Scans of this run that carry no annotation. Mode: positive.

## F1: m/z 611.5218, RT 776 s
236.247 249
501.463 999
519.477 296
575.499 609
576.501 380
593.507 572
594.516 296
595.530 235
608.485 545
609.484 616

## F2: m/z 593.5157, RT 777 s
97.097 135
142.938 199
149.130 150
501.469 196
576.499 199
590.408 138
590.514 310
591.410 253
591.479 193
593.514 999

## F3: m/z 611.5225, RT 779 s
501.463 895
502.470 356
519.467 614
519.498 316
575.507 562
592.508 327
593.518 884
608.496 924
609.343 574
609.498 999

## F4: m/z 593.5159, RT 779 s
97.102 103
121.102 139
477.311 74
501.474 105
590.470 144
590.513 102
590.563 100
591.454 92
591.523 89
593.517 999

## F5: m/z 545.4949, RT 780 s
90.001 138
165.165 115
220.177 146
263.211 115
527.360 121
527.477 118
542.455 132
542.504 244
543.384 247
545.495 999

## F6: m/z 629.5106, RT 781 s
133.103 51
235.130 67
371.093 59
493.387 62
609.482 66
611.502 196
626.471 159
626.570 75
627.498 999
629.517 979

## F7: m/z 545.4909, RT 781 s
95.056 104
250.253 91
260.207 107
263.234 91
307.263 126
524.420 107
527.482 95
542.509 95
543.470 246
545.495 999

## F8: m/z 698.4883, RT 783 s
115.115 14
175.144 17
204.095 14
280.268 17
695.517 17
695.581 14
695.743 15
696.007 58
696.505 40
698.489 999

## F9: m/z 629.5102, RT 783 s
235.127 49
355.271 47
421.371 67
611.507 92
613.521 47
626.464 175
626.555 82
627.427 137
627.493 879
629.511 999

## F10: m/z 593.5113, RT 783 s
119.085 100
133.102 98
142.938 117
501.461 88
530.302 83
590.402 150
590.477 184
590.522 200
591.393 165
593.508 999

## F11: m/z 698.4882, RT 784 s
106.069 11
121.102 16
301.216 20
326.943 14
687.516 14
695.454 16
695.544 12
696.021 35
696.512 49
698.487 999

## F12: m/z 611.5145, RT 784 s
189.016 265
355.266 240
501.470 413
502.457 285
519.475 489
575.505 296
593.517 469
595.517 275
608.496 255
609.482 999

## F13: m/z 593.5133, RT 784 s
124.008 86
310.315 103
501.465 195
573.526 86
590.470 132
590.514 144
591.406 115
591.447 103
591.529 96
593.512 999

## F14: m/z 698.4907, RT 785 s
173.153 10
243.186 19
301.719 15
695.497 25
695.581 15
696.014 70
696.452 15
696.509 64
696.572 18
698.487 999

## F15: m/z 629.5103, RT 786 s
355.265 30
533.423 45
609.492 47
611.494 67
626.487 113
627.497 999
629.514 714

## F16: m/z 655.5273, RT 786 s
124.090 203
145.063 209
235.133 139
251.237 342
308.259 568
413.302 434
637.519 379
638.524 272
653.514 504
655.521 999

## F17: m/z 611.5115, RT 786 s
189.007 314
334.303 365
501.464 337
519.473 411
575.502 514
593.522 508
594.526 308
608.478 828
609.371 308
609.482 999

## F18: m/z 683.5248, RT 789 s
115.109 40
173.157 82
330.249 57
355.075 41
376.256 88
377.260 59
680.473 50
680.523 66
681.510 309
683.524 999

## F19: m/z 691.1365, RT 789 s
81.035 112
101.072 103
214.155 198
372.098 157
550.494 126
687.539 195
687.600 105
688.526 105
689.573 249
691.136 999

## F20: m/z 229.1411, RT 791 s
145.940 96
147.080 114
148.086 88
149.071 123
163.953 79
163.974 136
172.095 92
188.136 75
229.140 999

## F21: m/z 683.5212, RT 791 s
285.007 44
299.067 38
319.190 53
355.072 53
371.096 85
376.259 214
377.261 69
680.478 45
681.502 160
683.521 999

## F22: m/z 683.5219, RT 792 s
173.155 54
223.062 38
319.196 47
330.256 37
355.073 45
376.258 243
377.265 99
680.525 45
681.510 248
683.524 999

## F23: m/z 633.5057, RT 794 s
195.097 96
527.474 89
545.492 77
601.520 73
613.517 99
619.532 78
630.520 310
631.456 108
631.517 557
633.506 999

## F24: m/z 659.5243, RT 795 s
189.169 13
309.256 23
489.431 15
523.464 21
551.483 17
569.489 23
638.524 14
656.551 44
657.505 226
659.527 999

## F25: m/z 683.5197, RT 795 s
179.139 40
297.090 45
319.193 40
357.273 36
376.262 189
377.268 70
680.517 56
681.453 40
681.505 269
683.524 999

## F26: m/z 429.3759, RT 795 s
137.093 58
158.113 65
165.093 616
191.108 107
205.123 114
233.161 112
247.176 91
277.220 56
373.157 62
429.371 999

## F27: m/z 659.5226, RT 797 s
106.050 15
133.103 12
137.134 14
358.248 21
523.473 21
643.527 13
656.507 28
657.417 20
657.509 204
659.521 999

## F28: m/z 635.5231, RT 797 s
493.389 76
517.495 61
527.491 91
528.485 105
545.495 214
601.507 85
617.521 76
632.527 164
633.510 752
635.516 999

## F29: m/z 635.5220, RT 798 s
527.486 166
528.496 89
529.501 65
545.501 103
546.497 69
619.531 146
632.450 78
632.527 199
633.507 858
635.518 999

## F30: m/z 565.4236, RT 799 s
173.093 87
258.160 275
264.269 157
282.281 125
330.256 313
405.373 159
545.499 85
562.493 84
563.469 94
565.423 999

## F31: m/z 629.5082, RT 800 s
145.086 32
253.848 34
592.495 33
613.519 85
614.512 45
626.486 52
626.564 45
627.419 117
627.496 999
629.511 857

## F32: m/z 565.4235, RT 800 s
173.095 318
258.161 487
264.267 255
265.251 124
282.280 334
330.253 539
405.368 171
562.488 256
563.461 152
565.423 999

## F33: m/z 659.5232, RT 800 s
131.089 26
145.062 32
365.322 33
523.475 29
655.525 32
656.439 26
656.527 108
657.435 50
657.503 383
659.523 999

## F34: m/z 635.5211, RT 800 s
163.152 35
527.475 51
528.476 27
603.535 32
619.538 39
620.521 31
621.537 28
632.530 168
633.508 303
635.523 999

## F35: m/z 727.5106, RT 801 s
214.157 33
264.268 32
330.250 27
342.186 27
495.236 27
724.499 35
725.035 42
725.525 70
725.573 41
727.506 999

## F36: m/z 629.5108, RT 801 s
115.086 33
173.134 37
237.170 45
348.246 36
611.509 66
613.513 79
626.513 105
627.338 33
627.499 897
629.506 999

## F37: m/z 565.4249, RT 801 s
173.094 137
258.160 85
264.267 112
282.277 72
310.310 112
330.256 100
529.492 66
544.516 88
562.492 116
565.422 999

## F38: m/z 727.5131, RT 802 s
96.091 26
99.088 32
115.111 37
166.088 44
302.213 30
396.306 24
409.257 25
719.033 24
725.513 117
727.508 999

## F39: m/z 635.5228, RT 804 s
493.393 114
527.479 57
545.504 49
614.522 42
619.534 33
632.536 74
633.157 52
633.442 41
633.523 203
635.524 999

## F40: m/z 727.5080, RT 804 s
81.068 19
109.101 21
219.142 21
264.266 24
272.203 23
299.274 23
387.266 24
724.572 23
725.537 68
727.515 999

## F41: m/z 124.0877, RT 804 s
123.072 47
123.092 371
123.962 27
124.037 160
124.088 999

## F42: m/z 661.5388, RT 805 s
344.310 24
519.400 46
523.476 55
541.492 25
571.511 30
658.500 109
658.543 75
659.522 796
661.535 999

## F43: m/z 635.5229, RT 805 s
207.172 33
493.382 63
527.487 79
545.498 61
614.522 46
632.522 109
633.158 32
633.442 53
633.508 209
635.521 999

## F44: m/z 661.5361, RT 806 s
519.404 77
523.467 31
569.494 37
570.494 29
619.410 31
657.510 38
658.507 103
659.409 34
659.521 885
661.539 999

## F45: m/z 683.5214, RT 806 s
169.050 59
247.749 22
376.261 73
585.443 26
599.394 21
680.487 21
680.528 55
681.507 76
681.548 39
683.522 999

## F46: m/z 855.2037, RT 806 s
299.059 53
301.064 53
355.060 49
371.107 104
372.093 48
373.099 49
446.122 58
851.657 84
853.591 54
855.204 999

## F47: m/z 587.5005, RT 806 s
145.103 45
185.059 35
195.100 47
282.280 36
307.275 51
571.525 36
572.521 47
584.466 39
585.487 679
587.498 999

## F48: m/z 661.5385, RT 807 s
87.045 29
124.088 27
149.134 23
519.372 26
541.547 22
592.531 23
658.508 95
659.439 35
659.524 676
661.536 999

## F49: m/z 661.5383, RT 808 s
489.430 35
523.481 32
658.509 74
659.521 750
661.537 999

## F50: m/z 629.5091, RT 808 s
101.069 71
115.085 68
567.409 71
611.508 68
613.517 86
626.473 75
626.512 132
626.567 57
627.503 663
629.511 999

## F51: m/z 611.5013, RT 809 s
247.178 125
259.170 77
330.252 73
473.403 82
476.522 71
595.523 167
608.472 589
608.671 182
609.485 719
611.507 999

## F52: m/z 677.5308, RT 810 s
101.072 78
102.073 56
137.128 45
291.110 44
433.428 56
452.364 46
674.539 85
675.463 45
675.527 142
677.533 999

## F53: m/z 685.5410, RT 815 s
101.070 51
454.917 30
514.253 35
547.461 29
595.528 35
610.487 34
682.510 91
682.577 32
683.525 612
685.537 999

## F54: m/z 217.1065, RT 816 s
194.973 154
217.108 999

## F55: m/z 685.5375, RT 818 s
101.067 33
321.876 22
330.251 28
479.913 23
609.482 29
682.523 25
682.543 27
683.460 47
683.524 357
685.536 999

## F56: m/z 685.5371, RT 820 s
177.103 26
263.165 42
327.244 25
356.156 26
445.371 29
463.427 22
586.457 36
683.433 30
683.520 252
685.539 999

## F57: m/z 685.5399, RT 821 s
169.049 14
263.163 42
293.204 14
404.308 15
508.395 19
683.340 15
683.407 25
683.443 25
683.522 240
685.539 999

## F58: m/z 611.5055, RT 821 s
138.138 43
370.234 75
511.425 56
595.506 58
608.423 66
608.476 90
609.411 52
609.486 730
609.560 64
611.502 999

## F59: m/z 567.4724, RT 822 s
95.087 66
201.092 47
259.178 45
282.279 84
310.310 47
326.275 315
327.271 87
507.351 41
565.458 999
567.476 961

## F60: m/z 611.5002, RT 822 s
263.166 61
330.258 75
331.249 54
591.430 48
608.424 274
608.479 133
609.331 68
609.485 649
609.679 54
611.501 999

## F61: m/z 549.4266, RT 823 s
242.163 260
260.175 80
329.244 928
330.253 999
331.259 410
493.363 424
494.371 149
528.483 67
547.498 62
549.430 777

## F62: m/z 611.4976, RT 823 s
110.035 44
142.940 51
283.323 55
330.261 64
370.234 109
608.422 399
608.654 74
609.420 236
609.485 488
611.501 999

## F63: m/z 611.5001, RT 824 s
203.107 52
354.253 50
471.402 48
608.427 340
608.474 252
608.679 46
609.420 315
609.489 464
609.549 66
611.500 999

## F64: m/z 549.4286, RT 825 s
242.166 299
260.174 45
329.247 814
330.253 999
331.261 476
332.266 119
493.362 340
494.370 118
547.502 44
549.428 593

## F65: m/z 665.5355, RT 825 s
325.240 26
369.260 28
523.465 40
524.481 27
571.517 50
661.525 57
662.539 376
663.415 34
663.538 161
665.534 999

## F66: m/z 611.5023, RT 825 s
223.136 51
471.391 51
520.569 43
608.417 215
608.460 173
608.516 54
609.360 44
609.423 169
609.483 538
611.502 999

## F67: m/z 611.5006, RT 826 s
259.109 36
330.251 50
370.235 61
471.380 37
608.418 82
608.481 136
609.387 44
609.425 71
609.489 548
611.502 999

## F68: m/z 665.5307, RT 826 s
118.087 51
299.082 44
489.428 46
523.479 60
555.506 74
571.513 51
661.543 126
662.543 568
663.546 330
665.535 999

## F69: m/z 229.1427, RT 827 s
130.965 54
147.956 113
187.978 113
190.102 98
229.145 999

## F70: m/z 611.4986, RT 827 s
220.145 17
263.166 18
471.374 25
608.368 27
608.416 109
608.468 99
609.395 29
609.480 458
609.681 22
611.500 999

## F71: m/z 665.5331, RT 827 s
394.194 34
523.464 43
527.485 34
553.509 33
590.434 33
661.540 125
661.797 44
662.540 318
663.545 251
665.531 999

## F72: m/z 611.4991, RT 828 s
263.162 24
371.027 14
511.444 16
608.415 41
608.480 58
608.547 16
608.665 20
609.429 102
609.483 266
611.500 999

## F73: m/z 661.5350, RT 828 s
119.090 36
489.453 45
590.471 42
621.413 38
646.811 45
658.474 47
658.538 65
659.427 67
659.520 999
661.539 844

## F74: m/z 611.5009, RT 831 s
117.072 33
219.176 48
511.435 37
563.416 30
608.474 28
609.256 27
609.479 449
609.552 30
609.929 28
611.500 999

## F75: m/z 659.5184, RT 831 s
331.266 51
355.266 44
489.422 49
589.456 51
591.462 59
656.527 197
656.888 43
657.508 86
657.544 124
659.526 999

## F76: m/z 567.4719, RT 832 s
259.166 38
264.267 120
282.276 37
299.307 43
509.362 36
546.518 88
548.525 39
565.416 136
565.457 180
567.470 999

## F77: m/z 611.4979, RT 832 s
302.222 84
497.398 53
511.404 109
591.539 75
608.477 67
608.534 67
608.663 79
609.408 85
609.484 634
611.499 999

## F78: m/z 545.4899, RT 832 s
242.164 459
265.253 346
329.246 999
330.251 801
331.255 371
493.360 537
527.488 921
528.476 491
543.470 244
545.494 950

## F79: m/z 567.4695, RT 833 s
264.269 293
265.269 87
282.283 102
509.356 85
546.509 110
547.533 107
553.392 65
564.449 70
565.431 325
567.471 999

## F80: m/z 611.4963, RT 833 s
169.103 45
174.062 41
263.161 73
313.277 65
353.306 46
479.421 46
608.481 78
609.410 86
609.482 504
611.499 999

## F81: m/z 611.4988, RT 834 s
101.074 41
203.146 36
237.055 37
282.321 47
608.415 55
608.478 115
608.560 36
609.406 72
609.479 816
611.500 999

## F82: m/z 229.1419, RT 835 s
75.049 375
142.989 650
145.953 999
148.092 824
165.961 700
173.110 700
186.981 350

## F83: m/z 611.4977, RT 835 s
227.213 48
282.312 127
313.273 60
316.210 58
403.826 44
608.379 56
608.487 105
609.357 56
609.485 709
611.502 999

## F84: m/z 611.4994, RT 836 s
281.140 49
456.324 55
520.572 51
608.397 60
608.447 69
608.499 91
609.340 54
609.420 48
609.488 829
611.503 999

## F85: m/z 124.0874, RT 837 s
84.048 17
124.088 999

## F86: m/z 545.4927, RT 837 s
263.231 462
264.285 194
265.249 365
330.254 620
527.482 999
528.484 370
542.463 550
543.382 207
543.483 304
545.488 977

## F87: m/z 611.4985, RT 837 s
179.149 48
219.177 48
238.192 52
282.323 57
333.282 45
353.348 62
608.479 145
609.413 104
609.484 588
611.501 999

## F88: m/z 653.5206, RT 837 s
104.992 50
106.066 85
131.082 48
179.102 53
203.022 53
300.298 56
346.253 73
590.453 48
651.499 70
653.517 999

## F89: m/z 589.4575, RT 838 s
187.129 74
230.019 75
282.269 74
361.265 83
569.473 117
586.454 164
586.518 424
587.428 77
587.501 922
589.455 999

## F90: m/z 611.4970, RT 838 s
268.306 65
282.312 107
512.425 68
607.501 68
608.315 65
608.483 295
608.724 103
609.358 74
609.484 834
611.494 999

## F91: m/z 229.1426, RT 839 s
119.975 51
162.999 106
190.118 89
229.141 999

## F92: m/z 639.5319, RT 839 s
257.166 51
330.257 57
540.425 48
547.541 59
621.539 54
636.454 63
636.525 88
636.955 50
637.528 249
639.536 999

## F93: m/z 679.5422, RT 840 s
86.096 23
93.073 27
186.133 24
301.195 28
339.249 26
537.498 38
675.513 32
676.559 79
677.432 25
679.550 999

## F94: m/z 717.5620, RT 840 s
101.075 46
239.063 33
337.950 32
648.565 28
665.273 35
714.560 26
714.875 27
715.592 45
715.653 33
717.564 999

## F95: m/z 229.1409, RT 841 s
119.973 161
145.943 61
186.978 61
190.901 82
229.141 999

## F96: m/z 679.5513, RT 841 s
132.101 50
214.165 30
226.956 25
339.245 34
340.241 29
537.489 34
538.497 37
676.533 28
676.796 28
679.549 999

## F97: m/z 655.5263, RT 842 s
264.053 58
271.034 52
273.194 54
339.254 70
544.531 52
591.465 83
652.492 60
653.431 57
653.525 999
655.521 688

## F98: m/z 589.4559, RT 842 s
149.100 50
447.379 49
460.454 46
553.488 46
569.492 87
586.458 60
586.518 86
587.501 517
587.541 291
589.458 999

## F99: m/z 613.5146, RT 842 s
314.279 29
336.103 29
372.356 28
603.473 37
609.495 30
610.499 173
610.633 25
611.378 46
611.502 432
613.514 999

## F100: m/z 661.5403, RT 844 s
263.155 43
351.256 26
421.369 27
561.454 41
590.464 49
657.078 31
658.524 30
658.563 38
659.525 205
661.538 999

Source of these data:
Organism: Mus musculus
Acquired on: maXis
Preparation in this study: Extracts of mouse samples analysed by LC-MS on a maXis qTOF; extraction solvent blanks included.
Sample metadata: model: STAM; genotype: Cd8a knockout
Study: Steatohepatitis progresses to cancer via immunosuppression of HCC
